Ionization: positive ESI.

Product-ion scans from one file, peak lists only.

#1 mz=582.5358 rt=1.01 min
208.2072 999
564.5290 276
546.5276 259
534.5201 149
196.2087 134
226.2181 115
155.1427 69
518.5142 64
236.2362 51
518.4822 50
536.5034 36
356.3507 35
191.1799 27
506.4981 27
60.0432 22
95.0845 22
119.0873 22
547.4757 22
168.0773 16
224.1952 16
254.2414 16
285.2399 16

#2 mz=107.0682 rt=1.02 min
45.0341 999
91.0548 540
43.0155 103
65.0340 103
77.0347 103
63.0182 34

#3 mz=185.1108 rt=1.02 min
43.0159 999
55.0532 489
69.0704 489
85.0362 489
107.0818 489
109.0650 489
129.0677 489
150.0414 489
168.0499 489
123.0784 428
166.0664 428

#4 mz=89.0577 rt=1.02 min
72.0430 999
56.0117 98
46.0636 75
44.0106 60
45.0327 60
44.0479 45
54.0070 13
61.0490 13

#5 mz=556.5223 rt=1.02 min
538.5209 999
209.2087 230
208.2056 213
520.5071 154
228.2273 109
89.0609 100
226.2123 95
210.2142 92
244.2241 82
328.3223 71
60.0443 61
208.1975 55
312.3215 52
262.2372 44
229.2116 41
185.1941 38
196.2032 38
85.1002 35
508.4963 23
177.1104 21
71.0860 21
518.4833 15

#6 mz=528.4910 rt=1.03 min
510.4931 999
60.0443 217
208.2072 194
244.2258 148
226.2202 146
228.2247 127
492.4758 102
209.2022 95
210.2219 93
300.2848 72
262.2457 58
95.0858 35
196.2048 35
89.0581 23
198.2239 23
284.2978 23
114.0655 18
209.1981 18
69.0686 14
133.0827 14
267.2738 14
282.2839 14

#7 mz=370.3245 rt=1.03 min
106.0847 999
88.0735 597
70.0643 77
283.2523 77
309.2708 62
67.0540 46
81.0692 46
95.0807 46
352.3310 46
71.0494 31
109.0994 31
166.1486 31
309.2609 31
137.1250 15
181.1206 15
299.2783 15
331.7098 13

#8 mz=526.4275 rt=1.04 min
208.2076 999
89.0595 984
196.2051 436
133.0862 402
71.0860 339
85.1015 276
99.1164 264
226.2164 235
57.0702 215
177.1103 189
60.0433 184
113.1327 168
102.0920 157
490.4461 144
257.2433 133
117.0892 122
478.4548 121
45.0332 111
73.0651 97
169.1960 71
300.2950 71
180.1719 70

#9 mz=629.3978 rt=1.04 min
629.3973 999
328.2155 41
385.2750 31
246.1305 25
184.1685 24
102.0948 23
385.2585 22
302.1916 13
328.1951 13
89.0622 9
117.0907 9
467.3394 9
529.3029 9
627.4316 9
85.0989 6
123.1131 6
208.2015 6
214.1166 6
214.2295 6
257.2545 6
612.4627 6

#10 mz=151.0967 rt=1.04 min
45.0323 999
91.0524 224
94.0413 224
107.0636 224
43.0496 110
43.0533 110
65.0330 110
77.0374 110
81.0692 96
131.0858 96

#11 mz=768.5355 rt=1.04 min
768.5340 999
184.1704 20
467.3365 15

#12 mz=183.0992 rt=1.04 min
98.9833 999
97.0640 737
71.0490 190
43.0172 183
164.0424 121
80.9765 92
99.0433 92
69.0334 74
79.0518 74
93.0679 74
95.0883 74
55.0545 55
67.0525 55
81.0687 55
91.0531 55
179.0601 55
125.0517 37
128.0641 37
72.0837 18
123.0675 18
100.0454 16
